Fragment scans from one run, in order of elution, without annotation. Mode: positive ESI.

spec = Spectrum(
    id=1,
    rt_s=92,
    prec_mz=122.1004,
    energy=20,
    data=[
    (122.100, 1000)
]
)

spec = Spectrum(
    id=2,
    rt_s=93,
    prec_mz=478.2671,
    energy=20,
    data=[
    (126.026, 159),
    (335.241, 80),
    (353.254, 179),
    (460.254, 76),
    (464.292, 115),
    (478.269, 1000)
]
)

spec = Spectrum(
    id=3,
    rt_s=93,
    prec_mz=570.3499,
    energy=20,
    data=[
    (554.362, 1000)
]
)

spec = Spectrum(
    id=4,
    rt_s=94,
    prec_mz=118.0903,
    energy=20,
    data=[
    (72.084, 1000)
]
)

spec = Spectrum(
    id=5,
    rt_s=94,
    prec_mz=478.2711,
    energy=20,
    data=[
    (126.026, 153),
    (335.242, 83),
    (342.179, 49),
    (353.253, 231),
    (354.258, 83),
    (460.259, 79),
    (464.293, 33),
    (478.269, 1000)
]
)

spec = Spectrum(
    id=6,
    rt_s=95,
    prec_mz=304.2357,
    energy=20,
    data=[
    (113.063, 1000)
]
)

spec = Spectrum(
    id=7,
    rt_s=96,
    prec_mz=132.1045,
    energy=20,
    data=[
    (86.099, 1000)
]
)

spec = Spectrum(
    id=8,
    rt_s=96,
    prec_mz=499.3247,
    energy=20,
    data=[
    (482.302, 1000)
]
)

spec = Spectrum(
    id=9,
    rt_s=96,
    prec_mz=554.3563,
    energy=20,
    data=[
    (554.361, 1000)
]
)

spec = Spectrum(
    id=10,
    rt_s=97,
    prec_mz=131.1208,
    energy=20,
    data=[
    (86.100, 1000)
]
)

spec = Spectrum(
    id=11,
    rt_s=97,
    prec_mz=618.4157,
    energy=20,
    data=[
    (618.414, 1000)
]
)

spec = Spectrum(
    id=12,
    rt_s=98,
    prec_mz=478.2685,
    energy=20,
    data=[
    (97.068, 14),
    (126.026, 159),
    (135.122, 15),
    (159.122, 17),
    (161.100, 13),
    (208.070, 32),
    (217.163, 29),
    (335.243, 114),
    (336.247, 21),
    (342.178, 39),
    (343.185, 14),
    (353.254, 187),
    (354.258, 50),
    (382.212, 13),
    (460.258, 81),
    (461.257, 30),
    (478.270, 1000)
]
)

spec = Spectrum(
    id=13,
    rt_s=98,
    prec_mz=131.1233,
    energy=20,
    data=[
    (86.099, 1000)
]
)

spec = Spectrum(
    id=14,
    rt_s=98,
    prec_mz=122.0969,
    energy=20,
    data=[
    (122.101, 1000)
]
)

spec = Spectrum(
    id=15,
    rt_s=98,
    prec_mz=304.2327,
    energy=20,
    data=[
    (269.194, 1000),
    (287.206, 762)
]
)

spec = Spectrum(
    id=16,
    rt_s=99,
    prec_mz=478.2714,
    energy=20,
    data=[
    (97.067, 17),
    (126.026, 137),
    (137.100, 12),
    (147.121, 14),
    (157.105, 13),
    (159.123, 13),
    (161.100, 14),
    (175.115, 15),
    (177.133, 16),
    (208.068, 30),
    (211.152, 14),
    (217.165, 23),
    (317.234, 21),
    (335.243, 85),
    (336.245, 24),
    (342.178, 51),
    (353.254, 183),
    (354.257, 54),
    (423.262, 14),
    (460.258, 63),
    (461.263, 22),
    (478.269, 1000)
]
)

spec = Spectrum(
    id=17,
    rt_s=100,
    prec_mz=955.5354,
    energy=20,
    data=[
    (478.268, 1000),
    (479.271, 263),
    (480.270, 74),
    (570.350, 60),
    (955.529, 137)
]
)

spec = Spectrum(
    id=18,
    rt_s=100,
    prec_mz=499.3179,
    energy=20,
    data=[
    (464.288, 745),
    (482.299, 1000)
]
)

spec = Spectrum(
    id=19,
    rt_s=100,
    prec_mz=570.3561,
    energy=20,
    data=[
    (455.358, 1000),
    (554.356, 622)
]
)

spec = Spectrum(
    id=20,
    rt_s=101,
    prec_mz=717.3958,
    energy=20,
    data=[
    (478.270, 1000),
    (479.271, 248)
]
)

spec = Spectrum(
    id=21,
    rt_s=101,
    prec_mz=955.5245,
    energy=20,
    data=[
    (478.269, 1000),
    (479.274, 302),
    (480.266, 73),
    (481.270, 27),
    (570.354, 40),
    (955.527, 148)
]
)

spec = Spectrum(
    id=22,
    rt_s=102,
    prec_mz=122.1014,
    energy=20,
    data=[
    (122.100, 1000)
]
)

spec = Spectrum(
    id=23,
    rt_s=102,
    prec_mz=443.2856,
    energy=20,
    data=[
    (115.079, 1000)
]
)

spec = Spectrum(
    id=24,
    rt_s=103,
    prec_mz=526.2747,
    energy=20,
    data=[
    (287.206, 490),
    (463.239, 1000),
    (464.247, 321)
]
)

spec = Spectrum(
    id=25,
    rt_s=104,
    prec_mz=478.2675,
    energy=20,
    data=[
    (95.088, 15),
    (97.069, 16),
    (126.026, 129),
    (137.100, 13),
    (147.086, 13),
    (159.122, 15),
    (161.100, 16),
    (175.118, 14),
    (177.133, 22),
    (189.133, 12),
    (208.068, 30),
    (217.165, 28),
    (257.195, 14),
    (335.243, 103),
    (336.244, 25),
    (342.179, 52),
    (353.253, 233),
    (354.257, 53),
    (460.259, 76),
    (461.263, 26),
    (462.269, 16),
    (478.269, 1000)
]
)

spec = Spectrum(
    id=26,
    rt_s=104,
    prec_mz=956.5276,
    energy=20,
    data=[
    (478.270, 1000),
    (479.273, 328),
    (480.270, 90),
    (956.528, 83)
]
)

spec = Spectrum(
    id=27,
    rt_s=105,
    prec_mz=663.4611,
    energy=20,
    data=[
    (478.270, 120),
    (551.337, 211),
    (607.399, 299),
    (608.407, 154),
    (663.464, 1000)
]
)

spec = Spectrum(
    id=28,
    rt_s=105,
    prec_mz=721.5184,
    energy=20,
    data=[
    (478.269, 777),
    (663.463, 857),
    (664.469, 325),
    (721.516, 1000)
]
)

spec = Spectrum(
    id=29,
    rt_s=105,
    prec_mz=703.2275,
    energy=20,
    data=[
    (223.068, 385),
    (355.076, 486),
    (371.109, 1000),
    (372.107, 382),
    (429.096, 304),
    (445.126, 304),
    (447.122, 237),
    (478.270, 468),
    (479.276, 222)
]
)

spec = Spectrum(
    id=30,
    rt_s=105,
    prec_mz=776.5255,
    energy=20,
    data=[
    (114.070, 993),
    (223.070, 225),
    (297.088, 338),
    (299.064, 213),
    (355.077, 350),
    (371.108, 1000),
    (372.107, 381),
    (373.105, 209),
    (429.094, 276),
    (445.128, 306),
    (446.127, 194),
    (478.272, 245),
    (741.486, 380),
    (742.488, 230),
    (776.527, 821)
]
)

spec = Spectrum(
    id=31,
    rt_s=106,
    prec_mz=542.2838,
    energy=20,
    data=[
    (151.079, 610),
    (462.328, 1000)
]
)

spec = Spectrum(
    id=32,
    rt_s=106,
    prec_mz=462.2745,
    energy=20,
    data=[
    (462.273, 1000)
]
)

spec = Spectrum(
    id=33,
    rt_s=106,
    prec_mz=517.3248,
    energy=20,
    data=[
    (462.274, 1000),
    (481.302, 995)
]
)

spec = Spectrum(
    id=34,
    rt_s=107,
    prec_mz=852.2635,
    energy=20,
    data=[
    (223.070, 145),
    (297.087, 139),
    (355.075, 294),
    (371.107, 1000),
    (372.109, 216),
    (373.105, 193),
    (429.097, 166),
    (445.127, 363),
    (446.127, 209),
    (447.126, 112),
    (478.274, 122),
    (850.261, 238),
    (852.258, 195)
]
)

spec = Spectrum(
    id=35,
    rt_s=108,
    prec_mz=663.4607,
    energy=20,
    data=[
    (89.063, 23),
    (159.142, 26),
    (329.159, 30),
    (495.273, 45),
    (551.338, 175),
    (552.342, 63),
    (607.401, 403),
    (608.400, 170),
    (609.411, 41),
    (660.491, 26),
    (660.980, 35),
    (661.263, 27),
    (661.480, 31),
    (663.463, 1000)
]
)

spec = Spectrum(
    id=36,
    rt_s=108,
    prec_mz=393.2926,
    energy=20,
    data=[
    (149.028, 24),
    (376.266, 1000),
    (377.270, 215),
    (378.274, 27)
]
)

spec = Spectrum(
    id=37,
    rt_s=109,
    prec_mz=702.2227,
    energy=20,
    data=[
    (89.063, 173),
    (101.063, 74),
    (101.101, 75),
    (133.090, 85),
    (145.126, 78),
    (159.142, 93),
    (223.069, 358),
    (297.087, 198),
    (299.070, 122),
    (355.077, 531),
    (356.077, 139),
    (371.108, 1000),
    (372.108, 406),
    (373.105, 186),
    (429.095, 371),
    (430.097, 168),
    (445.127, 499),
    (446.127, 185),
    (447.124, 168),
    (667.186, 92),
    (671.412, 73),
    (702.222, 353)
]
)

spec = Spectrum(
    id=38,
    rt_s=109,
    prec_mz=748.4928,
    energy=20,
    data=[
    (88.115, 76),
    (89.063, 78),
    (103.079, 75),
    (159.142, 128),
    (229.148, 281),
    (257.180, 98),
    (287.190, 211),
    (315.223, 123),
    (427.276, 77),
    (457.284, 162),
    (458.290, 84),
    (485.315, 257),
    (513.348, 136),
    (543.357, 97),
    (655.408, 105),
    (713.456, 737),
    (714.460, 340),
    (715.466, 77),
    (731.468, 117),
    (732.470, 72),
    (746.524, 87),
    (748.493, 1000)
]
)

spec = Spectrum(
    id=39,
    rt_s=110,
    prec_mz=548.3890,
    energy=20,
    data=[
    (89.063, 151),
    (101.099, 60),
    (103.079, 70),
    (133.090, 61),
    (145.126, 62),
    (147.105, 57),
    (171.106, 110),
    (189.118, 50),
    (257.179, 499),
    (258.184, 74),
    (343.254, 205),
    (427.276, 311),
    (428.278, 71),
    (513.350, 1000),
    (514.354, 321),
    (515.354, 60),
    (531.360, 733),
    (532.364, 220),
    (533.370, 57),
    (542.890, 86),
    (543.396, 42),
    (548.389, 148)
]
)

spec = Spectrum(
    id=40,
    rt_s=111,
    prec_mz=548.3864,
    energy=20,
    data=[
    (89.063, 129),
    (101.099, 79),
    (103.079, 90),
    (133.090, 86),
    (145.127, 63),
    (159.143, 46),
    (171.106, 150),
    (189.117, 57),
    (257.180, 424),
    (258.184, 62),
    (343.254, 173),
    (344.260, 50),
    (427.276, 307),
    (428.280, 70),
    (513.351, 1000),
    (514.354, 323),
    (515.357, 67),
    (531.361, 723),
    (532.364, 203),
    (533.369, 50),
    (542.891, 103),
    (548.388, 137)
]
)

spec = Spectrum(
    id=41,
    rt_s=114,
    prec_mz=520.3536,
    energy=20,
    data=[
    (89.063, 154),
    (101.100, 71),
    (103.079, 84),
    (133.090, 118),
    (145.127, 65),
    (147.106, 55),
    (159.143, 58),
    (171.106, 122),
    (189.118, 53),
    (229.149, 445),
    (230.152, 59),
    (257.180, 219),
    (315.223, 264),
    (399.244, 82),
    (427.276, 155),
    (485.319, 1000),
    (486.322, 295),
    (487.324, 60),
    (503.328, 278),
    (504.333, 68),
    (513.871, 112),
    (520.357, 100)
]
)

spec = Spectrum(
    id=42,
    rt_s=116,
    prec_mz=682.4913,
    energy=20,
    data=[
    (87.083, 65),
    (89.063, 342),
    (101.063, 65),
    (101.099, 201),
    (103.079, 198),
    (115.115, 130),
    (117.094, 76),
    (131.111, 58),
    (133.089, 245),
    (145.126, 196),
    (147.105, 153),
    (159.142, 147),
    (177.117, 113),
    (189.153, 65),
    (191.132, 110),
    (203.169, 78),
    (205.149, 54),
    (607.397, 163),
    (663.464, 716),
    (664.465, 341),
    (665.467, 109),
    (682.494, 1000)
]
)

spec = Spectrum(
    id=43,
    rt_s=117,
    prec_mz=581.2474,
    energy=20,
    data=[
    (89.063, 267),
    (101.100, 157),
    (103.079, 193),
    (115.116, 105),
    (133.090, 248),
    (145.126, 174),
    (147.105, 148),
    (159.142, 134),
    (177.117, 102),
    (191.132, 75),
    (253.102, 112),
    (283.113, 1000),
    (284.116, 171),
    (286.137, 126),
    (295.113, 505),
    (296.117, 97),
    (299.145, 805),
    (537.257, 74),
    (571.914, 132),
    (572.415, 133),
    (572.906, 82),
    (581.248, 829)
]
)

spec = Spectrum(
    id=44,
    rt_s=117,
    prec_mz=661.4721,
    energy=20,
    data=[
    (87.047, 94),
    (87.084, 91),
    (89.063, 561),
    (101.063, 113),
    (101.099, 275),
    (103.078, 337),
    (115.115, 194),
    (117.095, 108),
    (129.095, 84),
    (131.111, 117),
    (133.090, 435),
    (145.126, 294),
    (147.106, 323),
    (159.142, 293),
    (161.121, 105),
    (177.117, 172),
    (189.153, 137),
    (191.133, 157),
    (203.169, 103),
    (205.148, 84),
    (652.958, 69),
    (661.473, 1000)
]
)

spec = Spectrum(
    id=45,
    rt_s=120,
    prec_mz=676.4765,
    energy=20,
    data=[
    (87.047, 158),
    (89.063, 1000),
    (101.063, 219),
    (101.099, 460),
    (103.079, 717),
    (115.115, 348),
    (117.095, 225),
    (131.111, 211),
    (133.090, 871),
    (145.127, 618),
    (147.106, 641),
    (159.142, 547),
    (161.121, 244),
    (177.117, 409),
    (189.153, 208),
    (191.133, 416),
    (203.170, 182),
    (205.149, 194),
    (299.144, 171),
    (338.348, 325),
    (663.463, 443),
    (674.488, 416)
]
)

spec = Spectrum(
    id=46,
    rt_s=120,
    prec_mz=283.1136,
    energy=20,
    data=[
    (69.073, 455),
    (81.073, 327),
    (225.084, 332),
    (241.101, 1000),
    (242.108, 368),
    (283.113, 781)
]
)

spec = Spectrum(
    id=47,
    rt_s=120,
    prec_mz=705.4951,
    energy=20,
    data=[
    (87.047, 100),
    (87.084, 120),
    (89.063, 558),
    (101.063, 135),
    (101.099, 234),
    (103.079, 449),
    (115.115, 217),
    (117.095, 119),
    (129.095, 85),
    (131.110, 94),
    (133.090, 515),
    (145.126, 283),
    (147.105, 355),
    (159.142, 311),
    (161.121, 125),
    (177.117, 216),
    (189.153, 86),
    (191.133, 171),
    (203.170, 122),
    (205.148, 122),
    (249.175, 73),
    (705.501, 1000)
]
)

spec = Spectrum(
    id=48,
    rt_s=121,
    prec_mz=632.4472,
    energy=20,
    data=[
    (87.047, 113),
    (87.083, 92),
    (89.063, 594),
    (101.063, 133),
    (101.099, 240),
    (103.079, 389),
    (115.115, 178),
    (117.095, 123),
    (129.094, 80),
    (131.111, 87),
    (133.090, 538),
    (145.126, 245),
    (147.106, 292),
    (159.143, 224),
    (161.121, 102),
    (177.117, 184),
    (189.153, 91),
    (191.133, 159),
    (299.144, 120),
    (622.947, 91),
    (630.454, 112),
    (632.455, 1000)
]
)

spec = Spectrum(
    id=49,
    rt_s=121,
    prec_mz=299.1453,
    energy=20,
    data=[
    (212.135, 80),
    (225.107, 63),
    (239.122, 60),
    (255.120, 83),
    (257.133, 63),
    (271.151, 100),
    (284.119, 50),
    (299.144, 1000)
]
)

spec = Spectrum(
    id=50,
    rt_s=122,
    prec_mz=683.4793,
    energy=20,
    data=[
    (87.047, 83),
    (87.083, 89),
    (89.063, 664),
    (101.063, 99),
    (101.099, 237),
    (103.078, 372),
    (115.115, 159),
    (117.094, 113),
    (129.094, 94),
    (131.111, 102),
    (133.090, 536),
    (145.126, 224),
    (147.106, 306),
    (159.142, 202),
    (161.121, 86),
    (177.117, 163),
    (191.132, 198),
    (203.168, 95),
    (663.462, 99),
    (664.466, 215),
    (681.492, 88),
    (683.485, 1000)
]
)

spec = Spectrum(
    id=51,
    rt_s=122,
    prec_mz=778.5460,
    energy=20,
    data=[
    (87.047, 75),
    (89.063, 312),
    (101.063, 83),
    (101.099, 144),
    (103.078, 183),
    (115.115, 120),
    (117.094, 81),
    (131.111, 70),
    (133.090, 297),
    (145.127, 182),
    (147.105, 201),
    (159.142, 185),
    (161.122, 67),
    (177.117, 117),
    (189.153, 64),
    (191.132, 147),
    (203.169, 75),
    (205.148, 68),
    (235.160, 57),
    (741.487, 57),
    (776.538, 207),
    (778.552, 1000)
]
)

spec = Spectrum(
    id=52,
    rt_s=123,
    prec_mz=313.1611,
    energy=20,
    data=[
    (89.063, 64),
    (91.058, 112),
    (101.064, 36),
    (109.104, 33),
    (212.135, 36),
    (225.106, 61),
    (239.123, 126),
    (240.129, 48),
    (241.137, 59),
    (254.145, 57),
    (255.117, 52),
    (271.150, 78),
    (285.165, 80),
    (297.130, 33),
    (298.135, 39),
    (313.160, 1000)
]
)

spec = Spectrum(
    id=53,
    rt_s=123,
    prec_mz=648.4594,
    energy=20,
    data=[
    (87.047, 156),
    (87.084, 99),
    (89.063, 741),
    (101.063, 146),
    (101.099, 229),
    (103.079, 461),
    (115.115, 138),
    (117.095, 147),
    (131.110, 99),
    (133.090, 792),
    (145.126, 254),
    (147.106, 424),
    (159.142, 204),
    (161.122, 117),
    (177.116, 236),
    (189.154, 92),
    (191.133, 236),
    (203.169, 90),
    (205.148, 107),
    (313.161, 445),
    (646.466, 1000),
    (648.463, 810)
]
)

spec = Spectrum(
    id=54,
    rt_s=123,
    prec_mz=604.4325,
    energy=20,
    data=[
    (87.047, 181),
    (87.083, 126),
    (89.063, 990),
    (101.063, 154),
    (101.099, 246),
    (103.078, 682),
    (115.115, 180),
    (117.094, 165),
    (129.095, 125),
    (133.090, 783),
    (145.127, 254),
    (147.106, 532),
    (159.142, 191),
    (161.122, 133),
    (177.117, 270),
    (191.132, 250),
    (587.408, 110),
    (593.924, 95),
    (594.921, 92),
    (602.436, 1000),
    (602.766, 91),
    (604.433, 976)
]
)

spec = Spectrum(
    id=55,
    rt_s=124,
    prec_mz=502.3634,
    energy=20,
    data=[
    (87.047, 136),
    (89.063, 1000),
    (101.063, 145),
    (101.100, 176),
    (103.079, 604),
    (117.094, 105),
    (133.090, 605),
    (145.127, 108),
    (147.106, 414),
    (159.143, 97),
    (161.121, 118),
    (177.117, 124),
    (191.132, 137),
    (205.148, 102),
    (257.180, 118),
    (471.302, 350),
    (485.339, 346),
    (486.340, 116),
    (489.311, 112),
    (492.845, 100),
    (500.373, 120),
    (502.366, 787)
]
)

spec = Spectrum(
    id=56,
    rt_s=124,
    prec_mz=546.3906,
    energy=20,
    data=[
    (87.047, 97),
    (89.063, 678),
    (101.063, 95),
    (101.099, 146),
    (103.079, 400),
    (133.090, 514),
    (145.126, 117),
    (147.106, 302),
    (171.106, 152),
    (177.116, 120),
    (191.133, 139),
    (257.180, 532),
    (343.255, 278),
    (427.276, 338),
    (513.350, 1000),
    (514.354, 277),
    (529.348, 194),
    (531.360, 629),
    (532.366, 187),
    (535.881, 91),
    (544.395, 252),
    (546.394, 526)
]
)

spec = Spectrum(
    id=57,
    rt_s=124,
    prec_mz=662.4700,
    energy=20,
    data=[
    (87.047, 117),
    (89.063, 838),
    (101.063, 154),
    (101.099, 246),
    (103.079, 589),
    (115.115, 156),
    (117.095, 131),
    (129.095, 106),
    (133.090, 696),
    (145.127, 240),
    (147.106, 476),
    (159.142, 232),
    (161.122, 177),
    (177.117, 235),
    (189.154, 104),
    (191.132, 233),
    (205.149, 135),
    (315.141, 101),
    (329.155, 95),
    (647.243, 145),
    (660.479, 639),
    (662.473, 1000)
]
)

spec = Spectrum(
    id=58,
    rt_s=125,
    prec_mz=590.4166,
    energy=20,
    data=[
    (87.047, 129),
    (87.084, 85),
    (89.063, 966),
    (101.063, 161),
    (101.099, 225),
    (103.079, 534),
    (115.116, 112),
    (117.095, 94),
    (133.090, 808),
    (145.126, 159),
    (147.106, 487),
    (159.142, 121),
    (161.122, 122),
    (177.116, 262),
    (191.133, 199),
    (557.376, 87),
    (573.392, 127),
    (579.910, 91),
    (587.425, 106),
    (587.930, 141),
    (588.424, 551),
    (590.419, 1000)
]
)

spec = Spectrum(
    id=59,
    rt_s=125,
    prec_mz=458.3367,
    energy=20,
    data=[
    (87.047, 124),
    (89.063, 1000),
    (101.063, 150),
    (101.100, 115),
    (103.079, 783),
    (117.095, 117),
    (129.096, 79),
    (133.090, 405),
    (145.126, 124),
    (147.106, 427),
    (161.122, 149),
    (191.133, 92),
    (205.149, 104),
    (257.180, 175),
    (427.275, 228),
    (438.172, 135),
    (439.164, 74),
    (441.313, 721),
    (442.317, 181),
    (443.270, 91),
    (456.325, 124),
    (458.340, 725)
]
)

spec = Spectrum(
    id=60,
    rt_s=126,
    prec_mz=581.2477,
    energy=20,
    data=[
    (89.063, 159),
    (101.099, 46),
    (103.079, 101),
    (133.090, 151),
    (145.126, 53),
    (147.106, 96),
    (159.143, 60),
    (177.117, 68),
    (191.133, 59),
    (241.102, 47),
    (253.103, 136),
    (283.114, 938),
    (284.117, 162),
    (286.137, 106),
    (295.114, 600),
    (296.117, 108),
    (297.129, 65),
    (299.145, 814),
    (300.148, 58),
    (522.234, 65),
    (537.259, 101),
    (581.249, 1000)
]
)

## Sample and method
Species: Homo sapiens
Mass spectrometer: Bruker Impact II QqTOF
Clinical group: decompensated NAFLD-related cirrhosis
Material: serum
Method: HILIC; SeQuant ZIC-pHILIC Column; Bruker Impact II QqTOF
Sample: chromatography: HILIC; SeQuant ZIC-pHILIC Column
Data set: Cirrhosis-related metabolomics study
Repository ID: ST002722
